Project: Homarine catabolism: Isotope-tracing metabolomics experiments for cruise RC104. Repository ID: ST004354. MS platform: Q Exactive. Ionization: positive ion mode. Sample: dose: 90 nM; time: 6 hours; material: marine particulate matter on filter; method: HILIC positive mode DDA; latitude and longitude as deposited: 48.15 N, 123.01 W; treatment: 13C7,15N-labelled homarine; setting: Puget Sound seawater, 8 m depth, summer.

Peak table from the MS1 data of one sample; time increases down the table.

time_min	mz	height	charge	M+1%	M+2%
15.19	158.986	9.2e3	-	-	-
15.19	444.880	8.4e3	-	-	-
15.21	322.946	3.1e4	-	-	-
15.21	142.939	2.1e4	-	-	-
15.21	363.960	1.8e4	-	-	-
15.21	468.904	1.7e4	-	-	-
15.21	304.977	1.3e4	-	-	-
15.21	352.259	1.1e4	-	-	-
15.21	297.897	8.4e3	-	-	-
15.21	419.989	6.9e3	-	-	-
15.23	442.883	1.6e4	-	-	-
15.23	304.996	1.1e4	-	-	-
15.23	117.102	8.0e3	-	-	-
15.23	195.088	7.6e3	-	-	-
15.26	384.934	4.6e4	-	-	-
15.26	286.001	1.5e4	-	-	-
15.26	303.902	1.2e4	-	-	-
15.26	162.128	1.1e4	-	-	-
15.26	123.394	1.0e4	-	-	-
15.26	163.524	7.2e3	-	-	-
15.28	350.964	1.9e4	-	-	-
15.28	104.037	7.4e3	-	-	-
15.28	149.117	7.3e3	-	-	-
15.28	470.901	7.3e3	-	-	-
15.31	364.945	1.6e4	-	-	-
15.31	358.201	8.4e3	-	-	-
15.31	401.869	7.7e3	-	-	-
15.31	484.881	7.3e3	-	-	-
15.33	299.930	9.3e3	-	-	-
15.33	338.924	8.2e3	-	-	-
15.33	403.940	7.4e3	-	-	-
15.33	244.974	7.3e3	-	-	-
15.35	258.954	2.5e4	-	-	-
15.35	406.916	1.5e4	-	-	-
15.35	400.912	1.3e4	-	-	-
15.35	344.916	1.3e4	-	-	-
15.35	260.988	1.3e4	-	-	-
15.35	140.082	9.0e3	-	-	-
15.35	248.055	7.4e3	-	-	-
15.35	365.957	6.6e3	-	-	-
15.38	424.945	7.5e3	-	-	-
15.38	133.063	6.6e3	-	-	-
15.38	360.893	6.6e3	-	-	-
15.40	299.981	3.3e4	-	-	-
15.40	159.017	8.7e3	-	-	-
15.40	526.853	7.2e3	-	-	-
15.43	166.014	9.7e3	-	-	-
15.43	219.047	8.1e3	-	-	-
15.45	184.181	7.0e3	-	-	-
15.47	284.003	4.6e4	1	31	-
15.47	349.968	1.4e4	-	-	-
15.47	247.960	9.4e3	-	-	-
15.47	99.988	8.9e3	-	-	-
15.50	242.977	2.4e4	-	-	-
15.50	178.082	7.6e3	-	-	-
15.50	134.096	7.3e3	-	-	-
15.52	450.947	1.1e4	-	-	-
15.52	469.905	6.7e3	-	-	-
15.55	348.967	5.2e4	-	-	-
15.55	282.969	4.7e4	-	-	-
15.55	240.956	2.0e4	-	-	-
15.55	142.048	1.4e4	-	-	-
15.55	257.920	1.2e4	-	-	-
15.55	122.688	1.0e4	-	-	-
15.55	286.967	9.4e3	-	-	-
15.55	187.126	7.9e3	-	-	-
15.55	165.147	7.2e3	-	-	-
15.55	243.207	7.0e3	-	-	-
15.57	95.050	5.3e4	-	-	-
15.57	141.006	1.7e4	-	-	-
15.57	225.980	1.4e4	-	-	-
15.57	226.977	1.3e4	-	-	-
15.57	203.150	1.1e4	-	-	-
15.57	167.043	9.9e3	-	-	-
15.59	473.963	1.6e4	-	-	-
15.59	223.005	7.8e3	-	-	-
15.59	142.003	6.9e3	-	-	-
15.59	99.092	6.7e3	-	-	-
15.62	123.394	9.2e3	-	-	-
15.62	158.154	8.0e3	-	-	-
15.62	125.047	7.7e3	-	-	-
15.62	178.123	6.7e3	-	-	-
15.64	201.963	7.2e3	-	-	-
15.66	475.961	9.0e3	-	-	-
15.66	117.114	8.2e3	-	-	-
15.66	149.013	6.5e3	-	-	-
15.68	181.163	7.7e3	-	-	-
15.68	118.123	7.1e3	-	-	-
15.71	298.947	1.9e4	-	-	-
15.71	167.061	1.1e4	-	-	-
15.71	106.038	8.7e3	-	-	-
15.71	170.027	7.8e3	-	-	-
15.71	141.113	7.8e3	-	-	-
15.71	248.055	7.2e3	-	-	-
15.71	187.144	7.1e3	-	-	-
15.71	149.117	7.0e3	-	-	-
15.73	135.047	2.4e4	-	-	-
15.73	327.993	1.1e4	-	-	-
15.73	224.037	1.0e4	-	-	-
15.73	138.055	9.8e3	-	-	-
15.73	143.081	7.5e3	-	-	-
15.73	129.066	6.9e3	-	-	-
15.75	117.066	9.1e3	-	-	-
15.75	244.974	8.9e3	-	-	-
15.78	95.050	5.0e4	-	-	-
15.78	223.945	2.2e4	-	-	-
15.78	341.994	1.2e4	-	-	-
15.78	73.040	8.0e3	-	-	-
15.78	101.079	7.4e3	-	-	-
15.80	240.953	9.1e3	-	-	-
15.83	284.967	1.5e4	-	-	-
15.83	339.926	9.2e3	-	-	-
15.83	436.342	8.6e3	-	-	-
15.83	161.970	7.3e3	-	-	-
15.85	217.007	6.9e3	-	-	-
15.87	340.960	8.9e3	-	-	-
15.87	98.985	7.4e3	-	-	-
15.92	95.050	5.0e4	-	-	-
15.92	115.059	1.4e4	-	-	-
15.92	290.269	7.1e3	-	-	-
15.94	280.987	8.7e3	-	-	-
15.97	357.971	1.1e4	-	-	-
15.97	158.154	9.1e3	-	-	-
15.97	104.037	7.5e3	-	-	-
15.97	112.051	7.3e3	-	-	-
15.97	121.076	6.9e3	-	-	-
15.99	241.943	2.0e4	-	-	-
15.99	222.911	7.4e3	-	-	-
15.99	109.102	6.7e3	-	-	-
16.01	222.057	6.7e3	-	-	-
16.03	75.094	7.8e3	-	-	-
16.03	123.066	7.2e3	-	-	-
16.03	243.978	6.6e3	-	-	-
16.03	187.126	6.5e3	-	-	-
16.06	197.128	7.9e3	-	-	-
16.08	95.050	5.4e4	-	-	-
16.08	229.199	7.6e3	-	-	-
16.10	204.995	1.8e4	-	-	-
16.10	147.092	1.3e4	-	-	-
16.10	179.054	1.0e4	-	-	-
16.13	448.914	1.1e4	-	-	-
16.13	230.084	7.1e3	-	-	-
16.13	474.965	6.6e3	-	-	-
16.15	143.011	3.7e4	-	-	-
16.15	118.123	7.1e3	-	-	-
16.15	137.056	6.6e3	-	-	-
16.15	184.037	6.5e3	-	-	-
16.18	163.075	7.5e3	-	-	-
16.18	120.033	6.9e3	-	-	-
16.20	198.009	2.3e4	-	-	-
16.20	101.079	8.7e3	-	-	-
16.22	105.074	9.7e3	-	-	-
16.22	115.060	9.6e3	-	-	-
16.22	153.090	6.7e3	-	-	-
16.22	88.022	6.6e3	-	-	-
16.24	153.051	8.3e3	-	-	-
16.24	346.950	7.4e3	-	-	-
16.24	123.055	6.7e3	-	-	-
16.26	142.048	9.7e3	-	-	-
16.26	96.045	8.2e3	-	-	-
16.29	224.987	6.9e3	-	-	-
16.31	283.970	1.2e4	-	-	-
16.31	311.966	7.2e3	-	-	-
16.31	141.113	6.9e3	-	-	-
16.31	453.974	6.5e3	-	-	-
16.33	83.536	1.5e4	-	-	-
16.36	135.047	1.6e4	-	-	-
16.36	536.165	6.8e3	-	-	-
16.36	252.144	6.7e3	-	-	-
16.36	183.033	6.5e3	-	-	-
16.38	324.217	8.0e3	-	-	-
16.38	98.985	7.5e3	-	-	-
16.38	474.965	6.8e3	-	-	-
16.38	175.981	6.5e3	-	-	-
16.41	298.126	1.0e4	-	-	-
16.41	123.015	7.6e3	-	-	-
16.43	259.008	6.5e3	-	-	-
16.45	237.001	1.0e4	-	-	-
16.45	142.048	9.5e3	-	-	-
16.45	222.057	7.4e3	-	-	-
16.47	439.994	9.9e3	-	-	-
16.47	88.088	7.6e3	-	-	-
16.47	397.971	6.9e3	-	-	-
16.47	99.092	6.7e3	-	-	-
16.50	81.521	7.4e3	-	-	-
16.52	114.956	6.5e3	-	-	-
16.54	115.087	1.5e4	-	-	-
16.54	142.086	1.0e4	-	-	-
16.54	149.117	8.6e3	-	-	-
16.54	303.959	7.9e3	-	-	-
16.54	142.002	7.4e3	-	-	-
16.54	109.076	6.8e3	-	-	-
16.54	101.079	6.5e3	-	-	-
16.57	112.087	6.7e3	-	-	-
16.57	183.032	6.6e3	-	-	-
16.57	158.096	6.5e3	-	-	-
16.59	189.160	8.9e3	-	-	-
16.59	324.216	7.4e3	-	-	-
16.61	198.009	2.1e4	-	-	-
16.61	177.087	9.8e3	-	-	-
